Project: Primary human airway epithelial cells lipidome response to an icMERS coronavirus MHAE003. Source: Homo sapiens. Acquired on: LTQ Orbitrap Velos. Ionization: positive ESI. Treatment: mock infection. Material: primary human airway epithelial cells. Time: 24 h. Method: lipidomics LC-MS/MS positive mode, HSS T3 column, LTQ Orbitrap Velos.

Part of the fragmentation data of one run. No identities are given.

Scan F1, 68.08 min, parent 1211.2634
mass/charge;INTENSITY
514.6780;16
607.5940;17
608.7701;14
610.6946;21
622.6078;38
623.7301;45
624.6234;38
626.6611;33
633.2892;22
649.8190;16
650.6414;48
652.6777;16
872.9459;100
1137.3059;17
1167.3083;27
1179.2628;16
1193.4338;77
1194.3069;22

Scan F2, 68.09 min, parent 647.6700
mass/charge;INTENSITY
95.0856;15
97.1011;19
107.0855;7
109.1011;41
111.1168;13
121.1012;8
123.1167;23
125.0960;14
125.1322;9
127.1115;5
135.1163;5
137.1320;11
149.1323;26
151.1480;14
165.1639;5
191.1793;14
629.6602;12
647.6747;100

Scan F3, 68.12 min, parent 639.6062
mass/charge;INTENSITY
145.1189;7
158.1098;5
173.1728;31
201.1851;100
201.9200;5
219.2078;9
436.6785;8
437.6776;4
583.7418;3
593.8510;3
604.8481;5
620.8803;26
621.8989;42
622.8135;12

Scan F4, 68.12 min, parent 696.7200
mass/charge;INTENSITY
408.6731;11
454.6805;14
468.6618;6
482.6672;4
566.7552;3
579.8610;8
635.8947;4
636.8304;5
638.7820;4
641.7206;4
643.8958;4
649.9082;3
661.0083;8
661.9613;10
662.9987;9
677.9211;18
678.9368;100
679.8407;17

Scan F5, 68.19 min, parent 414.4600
mass/charge;INTENSITY
326.6675;2
338.9445;3
339.7048;15
359.2676;100

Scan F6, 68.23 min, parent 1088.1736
mass/charge;INTENSITY
473.5658;2
486.4658;3
487.5859;2
500.9211;4
501.5799;100
502.5349;9
527.7686;3
536.7629;3
552.9191;12
765.7942;3
948.2371;7
1028.6212;2
1046.1619;4
1070.3077;6

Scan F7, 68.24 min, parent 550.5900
mass/charge;INTENSITY
97.1011;40
298.3109;93
299.3135;100
300.3275;34
310.3095;60
311.3135;70

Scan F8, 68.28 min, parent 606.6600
mass/charge;INTENSITY
301.2427;4
548.8965;19
556.9138;7
563.8007;4
564.8849;7
570.8851;5
574.8569;6
587.8586;16
588.8632;100
589.8821;17

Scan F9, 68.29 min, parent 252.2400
mass/charge;INTENSITY
113.1433;3
180.2018;100
180.8352;12

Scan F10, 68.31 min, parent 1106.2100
mass/charge;INTENSITY
296.3301;3
297.3341;3
552.6070;51
553.6104;100
554.6136;50

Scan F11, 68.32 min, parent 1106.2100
mass/charge;INTENSITY
552.8037;50
553.7739;100
554.7545;50
555.5262;3

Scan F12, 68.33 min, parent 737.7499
mass/charge;INTENSITY
149.0599;2
296.3280;2
300.3244;2
513.3499;4
569.4118;32
606.6530;3
625.4745;96
681.5368;100

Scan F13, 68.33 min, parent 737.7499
mass/charge;INTENSITY
606.8687;3
681.7578;100
682.5083;5
702.9274;3
719.9667;8
720.9597;3

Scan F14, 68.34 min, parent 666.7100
mass/charge;INTENSITY
203.2105;7
592.0074;4
592.7704;5
594.9261;10
595.9509;6
604.8926;4
605.8364;13
606.9072;7
608.7264;4
610.6376;14
613.8537;10
620.9490;7
630.8725;23
631.8404;79
632.8839;9
647.9200;28
648.8641;100
649.8707;41

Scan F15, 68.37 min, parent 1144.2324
mass/charge;INTENSITY
542.6301;16
552.8188;26
553.8031;32
557.7196;16
558.6919;27
566.8569;40
567.8961;35
578.8619;42
579.8981;22
584.7208;15
586.7645;12
592.8466;69
593.8940;100
603.8179;11
806.9143;11
1085.4559;20
1113.3724;12
1127.2952;36

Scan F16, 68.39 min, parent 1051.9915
mass/charge;INTENSITY
465.5057;18
491.5198;12
498.8167;11
586.7380;14
588.9087;10
604.7513;15
629.8652;16
630.7902;33
713.7516;19
784.8566;12
911.1392;11
940.2694;14
992.3062;22
993.3002;12
994.1400;50
1016.3423;14
1034.2206;100
1035.1514;16

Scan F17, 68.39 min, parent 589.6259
mass/charge;INTENSITY
151.1836;6
179.2061;3
193.2312;7
389.3033;3
407.5009;5
421.6669;6
477.7199;5
491.6875;4
505.7179;8
515.8019;4
529.5958;4
531.5782;5
533.8188;5
545.6586;3
553.7389;10
570.8317;9
571.7792;100
572.8060;9

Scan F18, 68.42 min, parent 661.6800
mass/charge;INTENSITY
479.7312;3
534.8101;3
549.8051;3
563.8517;2
577.8025;4
585.8261;4
587.7799;3
591.8458;3
601.8365;4
603.8341;5
604.8182;7
605.7623;45
619.8953;5
625.8636;20
629.9151;3
642.9282;18
643.8998;100
644.9080;8

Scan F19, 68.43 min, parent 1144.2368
mass/charge;INTENSITY
530.5733;8
531.5322;9
539.5298;11
540.6368;14
541.6078;9
552.8586;46
557.6864;48
559.6629;11
566.8740;63
578.9003;71
583.7624;15
585.7535;13
592.8762;100
1012.3031;9
1084.4130;14
1108.4944;9
1126.3480;50
1127.2761;11

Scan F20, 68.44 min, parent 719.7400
mass/charge;INTENSITY
435.6696;3
525.7249;2
578.7281;11
645.9445;2
659.9468;5
660.9779;4
661.8771;16
662.8633;100
663.8265;54
664.5171;3
683.9718;7
686.9294;2
691.9810;3
700.9794;23
701.9662;52
703.0623;10

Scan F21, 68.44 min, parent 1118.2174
mass/charge;INTENSITY
254.2831;2
282.3150;2
296.3307;20
300.3254;8
310.3475;4
324.3610;2
352.3919;3
515.3929;3
534.5967;7
548.6129;5
552.6071;100
557.4415;2
566.6230;100

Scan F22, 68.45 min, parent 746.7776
mass/charge;INTENSITY
480.6844;3
550.8290;2
552.8488;97
553.8201;4
560.7960;2
605.7994;46
607.8737;5
647.0800;6
673.0131;2
686.1636;2
686.9540;4
687.9612;3
688.9766;6
690.7598;4
710.9845;6
715.0317;3
728.9537;100
729.9792;9

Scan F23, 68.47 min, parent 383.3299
mass/charge;INTENSITY
83.1142;3
105.0442;2
107.0437;5
137.1708;5
169.2166;2
199.1726;2
203.2173;3
229.2059;4
257.2757;6
259.3043;2
271.3303;4
323.3934;3
327.2906;5
364.7862;6
365.4501;100
366.2161;5

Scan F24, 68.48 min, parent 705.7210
mass/charge;INTENSITY
550.8753;6
579.1523;5
645.8122;7
646.9739;3
647.9017;6
648.9199;3
649.8594;5
660.1185;3
660.9710;5
668.9862;2
669.9709;11
670.9573;4
671.9133;4
674.0751;5
678.0046;4
686.9476;23
687.9199;100
688.8984;24

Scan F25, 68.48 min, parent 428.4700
mass/charge;INTENSITY
100.1120;1
338.3778;7
339.3813;31
340.3848;58
341.3948;6
342.3999;4
356.3896;2
357.3918;22
358.3950;42
384.4467;3
428.4733;100

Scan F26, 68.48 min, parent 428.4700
mass/charge;INTENSITY
129.1304;25
270.3183;79
314.0364;33
359.7082;44
383.6779;100

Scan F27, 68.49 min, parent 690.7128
mass/charge;INTENSITY
505.7455;5
621.9471;4
631.8143;8
632.7812;4
633.9571;4
634.8591;5
635.8410;8
644.9163;8
646.0139;5
646.9764;4
648.9999;6
649.8469;6
655.8988;7
656.9877;4
663.9651;5
672.9809;37
673.9483;100
674.9279;22

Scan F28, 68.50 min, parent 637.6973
mass/charge;INTENSITY
173.1398;10
201.1594;40
219.2546;7
259.3013;4
574.8215;6
575.7874;10
578.7360;5
582.7122;9
590.8770;9
592.0839;4
593.0022;10
596.9279;5
602.5630;4
603.6900;16
608.7872;8
620.0897;19
620.8276;100
621.8212;40

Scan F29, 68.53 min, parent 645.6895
mass/charge;INTENSITY
365.3625;3
435.5337;4
477.6864;4
491.6949;4
505.5519;4
519.7688;6
561.8329;5
569.8418;4
575.7723;4
585.6115;5
587.8069;9
588.8538;4
589.7571;7
603.8824;8
609.8986;9
626.8801;10
627.8525;100
628.7740;6

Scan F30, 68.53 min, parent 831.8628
mass/charge;INTENSITY
184.0817;24
185.1980;4
493.6827;5
546.6859;4
646.7642;5
676.9935;5
690.9856;19
701.0259;3
718.9683;8
771.9270;13
773.9719;15
775.8706;18
789.7075;4
796.0087;12
800.1390;8
813.3912;11
814.0319;100
815.0293;17
